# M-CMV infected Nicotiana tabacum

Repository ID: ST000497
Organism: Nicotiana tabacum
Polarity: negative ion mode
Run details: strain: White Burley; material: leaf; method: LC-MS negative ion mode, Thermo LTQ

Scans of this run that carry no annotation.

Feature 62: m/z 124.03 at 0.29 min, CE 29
(61.77, 999)  (79.64, 919)  (123.82, 483)  (104.82, 106)  (104.08, 95)  (105.88, 36)  (92.74, 21)

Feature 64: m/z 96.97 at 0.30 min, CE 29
(96.70, 999)  (52.71, 26)

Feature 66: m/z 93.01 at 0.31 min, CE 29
(92.73, 999)  (72.91, 5)  (73.89, 1)

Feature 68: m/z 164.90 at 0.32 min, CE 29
(148.91, 999)  (136.90, 832)  (120.89, 709)  (101.94, 682)  (164.83, 490)  (100.69, 292)  (73.73, 283)  (132.99, 253)  (74.82, 235)  (133.92, 224)  (149.73, 211)  (135.89, 207)  (146.89, 204)  (118.67, 190)  (102.84, 180)  (132.27, 150)  (135.07, 124)  (119.72, 114)  (60.80, 101)  (75.72, 97)  (105.78, 95)  (99.94, 71)  (86.76, 66)  (92.25, 59)  (145.97, 50)  (59.66, 48)  (104.02, 46)  (129.80, 45)

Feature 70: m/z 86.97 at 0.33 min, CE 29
(86.91, 999)  (86.31, 533)

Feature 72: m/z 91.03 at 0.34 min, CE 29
(90.76, 999)  (90.08, 110)

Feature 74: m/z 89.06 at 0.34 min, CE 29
(88.73, 999)  (88.07, 133)

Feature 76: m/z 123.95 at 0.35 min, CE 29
(61.64, 999)  (79.57, 738)  (123.74, 452)  (104.86, 108)  (104.05, 47)  (59.61, 40)  (120.72, 29)  (80.89, 27)  (105.79, 25)

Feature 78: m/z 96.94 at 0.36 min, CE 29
(96.61, 999)  (52.80, 27)

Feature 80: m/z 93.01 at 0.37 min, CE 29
(92.69, 999)  (72.99, 4)  (73.90, 4)

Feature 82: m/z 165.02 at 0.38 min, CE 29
(148.83, 999)  (136.90, 837)  (120.84, 818)  (101.95, 796)  (164.94, 521)  (132.94, 358)  (136.00, 302)  (147.14, 277)  (73.92, 255)  (92.84, 228)  (102.82, 216)  (74.78, 215)  (133.98, 199)  (131.87, 181)  (101.21, 155)  (91.89, 144)  (100.08, 103)  (149.94, 102)  (135.19, 100)  (119.84, 98)  (145.89, 85)  (118.89, 68)  (59.69, 65)  (84.97, 65)  (86.73, 64)  (104.80, 53)  (72.65, 52)  (75.77, 52)

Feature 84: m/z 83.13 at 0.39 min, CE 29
(82.74, 999)  (81.02, 1)

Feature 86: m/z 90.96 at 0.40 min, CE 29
(90.78, 999)  (89.70, 70)

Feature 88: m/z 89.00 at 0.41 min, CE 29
(88.92, 999)  (88.00, 130)

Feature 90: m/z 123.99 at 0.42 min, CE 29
(61.74, 999)  (79.74, 699)  (123.89, 584)  (79.11, 187)  (105.80, 84)  (104.97, 78)  (91.85, 53)  (103.90, 37)  (80.78, 36)  (59.81, 31)  (60.66, 25)  (65.82, 24)  (82.87, 21)

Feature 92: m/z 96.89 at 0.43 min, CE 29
(96.61, 999)  (52.71, 16)

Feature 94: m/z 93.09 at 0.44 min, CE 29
(92.70, 999)  (59.92, 2)

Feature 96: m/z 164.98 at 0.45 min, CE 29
(136.88, 999)  (120.82, 847)  (101.82, 839)  (148.94, 723)  (135.97, 404)  (165.03, 386)  (132.95, 276)  (73.84, 276)  (101.12, 238)  (147.01, 236)  (102.56, 185)  (92.89, 177)  (119.93, 151)  (74.82, 125)  (60.84, 121)  (59.94, 105)  (121.64, 103)  (99.77, 84)  (91.87, 84)  (118.21, 83)  (134.89, 82)  (145.80, 73)  (147.85, 72)  (150.05, 67)  (106.00, 64)  (132.14, 63)  (114.90, 59)  (75.91, 58)

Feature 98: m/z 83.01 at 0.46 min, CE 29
(82.66, 999)

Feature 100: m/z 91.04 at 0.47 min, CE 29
(90.84, 999)  (59.96, 3)  (88.92, 1)

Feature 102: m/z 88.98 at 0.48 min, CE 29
(88.73, 999)  (74.88, 1)

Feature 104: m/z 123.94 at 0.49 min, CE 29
(61.80, 999)  (79.66, 852)  (123.82, 625)  (104.72, 111)  (91.79, 55)  (104.00, 31)  (92.78, 30)  (94.89, 25)  (77.06, 21)

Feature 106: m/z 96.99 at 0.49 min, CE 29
(96.59, 999)  (52.66, 30)

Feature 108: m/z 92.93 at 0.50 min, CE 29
(92.71, 999)  (91.75, 71)

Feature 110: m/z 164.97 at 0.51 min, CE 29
(136.86, 999)  (120.85, 970)  (101.83, 935)  (148.80, 824)  (136.01, 644)  (132.89, 547)  (73.68, 332)  (74.83, 323)  (164.80, 292)  (133.78, 259)  (101.11, 256)  (117.85, 224)  (147.00, 221)  (149.82, 210)  (120.11, 192)  (131.83, 181)  (121.89, 180)  (146.01, 163)  (92.83, 160)  (118.94, 125)  (102.91, 124)  (134.90, 111)  (104.78, 86)  (137.90, 83)  (105.94, 80)  (75.92, 77)  (147.77, 74)  (99.96, 71)

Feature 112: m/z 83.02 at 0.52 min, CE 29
(82.65, 999)

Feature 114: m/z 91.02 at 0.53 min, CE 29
(90.86, 999)  (89.90, 73)

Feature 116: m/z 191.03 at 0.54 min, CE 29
(110.96, 999)  (172.82, 266)

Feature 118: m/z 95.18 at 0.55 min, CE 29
(94.85, 999)  (85.89, 44)  (58.79, 37)  (63.85, 24)  (86.82, 11)  (83.89, 2)

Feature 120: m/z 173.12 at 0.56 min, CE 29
(128.85, 999)  (110.88, 524)  (84.71, 26)

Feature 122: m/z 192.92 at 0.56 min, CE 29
(111.76, 999)  (173.81, 422)  (110.76, 386)  (112.82, 133)  (174.84, 79)  (129.83, 21)

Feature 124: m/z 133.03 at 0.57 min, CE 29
(132.75, 999)  (114.86, 124)  (86.87, 4)  (70.92, 3)

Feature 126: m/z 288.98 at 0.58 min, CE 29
(190.94, 999)

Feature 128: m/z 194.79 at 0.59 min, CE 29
(96.87, 999)

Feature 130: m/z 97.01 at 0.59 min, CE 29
(96.70, 999)  (78.95, 1)

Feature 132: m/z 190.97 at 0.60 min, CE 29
(110.81, 999)  (172.83, 302)  (128.82, 22)

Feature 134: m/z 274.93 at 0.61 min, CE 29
(158.95, 999)  (157.91, 273)  (114.93, 87)  (256.92, 63)  (159.94, 51)

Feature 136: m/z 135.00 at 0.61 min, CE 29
(134.75, 999)  (116.81, 74)  (115.80, 35)  (88.93, 33)  (74.86, 19)  (87.91, 2)

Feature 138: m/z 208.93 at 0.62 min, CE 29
(190.81, 999)  (165.00, 51)  (145.96, 23)

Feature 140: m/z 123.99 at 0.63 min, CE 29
(61.69, 999)  (79.59, 810)  (123.89, 189)

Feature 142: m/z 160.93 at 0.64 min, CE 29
(116.72, 999)

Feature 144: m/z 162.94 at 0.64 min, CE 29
(117.63, 999)  (61.67, 286)  (162.79, 177)  (118.77, 123)

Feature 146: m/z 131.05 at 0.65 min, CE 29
(130.85, 999)  (112.90, 467)  (113.97, 16)

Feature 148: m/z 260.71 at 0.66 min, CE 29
(216.56, 999)  (242.59, 978)  (198.72, 308)  (160.86, 291)  (215.61, 145)  (260.58, 138)  (204.81, 29)

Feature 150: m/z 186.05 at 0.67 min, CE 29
(166.92, 999)  (123.89, 700)  (167.84, 625)  (147.85, 561)  (146.94, 464)  (166.06, 322)  (91.85, 307)  (92.85, 217)  (122.99, 198)  (90.81, 183)  (116.88, 166)  (115.80, 162)  (121.91, 140)  (148.83, 140)  (145.85, 109)  (154.96, 99)  (134.96, 91)  (135.99, 90)  (124.98, 82)  (89.99, 81)  (153.82, 70)  (110.47, 53)  (111.71, 49)  (88.81, 48)  (155.91, 47)  (165.29, 42)  (103.98, 41)  (120.94, 36)

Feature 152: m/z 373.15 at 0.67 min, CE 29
(185.93, 999)  (185.10, 340)  (311.07, 68)  (124.01, 57)  (184.17, 45)  (186.93, 44)  (167.02, 34)  (310.44, 29)  (279.08, 26)  (166.11, 25)  (168.12, 24)  (147.98, 23)  (116.87, 23)  (146.99, 22)  (115.93, 20)

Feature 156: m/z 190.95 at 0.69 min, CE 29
(128.81, 999)  (110.87, 177)  (146.87, 109)  (172.79, 77)  (84.80, 24)  (126.91, 23)

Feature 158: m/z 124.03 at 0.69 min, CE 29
(104.73, 999)  (61.86, 843)  (79.74, 613)  (103.86, 500)  (61.15, 344)  (123.78, 295)  (91.88, 242)  (79.05, 212)  (92.90, 184)  (105.91, 177)  (59.83, 33)  (90.97, 32)  (95.04, 22)

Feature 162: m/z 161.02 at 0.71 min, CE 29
(116.69, 999)  (112.90, 21)

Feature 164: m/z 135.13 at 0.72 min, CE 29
(134.79, 999)  (116.84, 200)  (90.81, 115)  (88.91, 88)  (74.70, 55)  (115.86, 45)  (114.89, 4)

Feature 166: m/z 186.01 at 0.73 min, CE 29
(166.87, 999)  (168.03, 692)  (165.91, 458)  (123.88, 431)  (146.85, 428)  (147.96, 424)  (91.83, 239)  (90.73, 232)  (92.82, 197)  (149.00, 158)  (115.90, 156)  (145.91, 142)  (122.84, 140)  (116.94, 120)  (122.01, 109)  (124.90, 102)  (134.89, 87)  (154.96, 78)  (135.97, 76)  (121.36, 72)  (153.87, 69)  (140.93, 68)  (89.71, 61)  (88.80, 58)  (110.75, 45)  (111.68, 44)  (156.00, 42)  (164.83, 39)
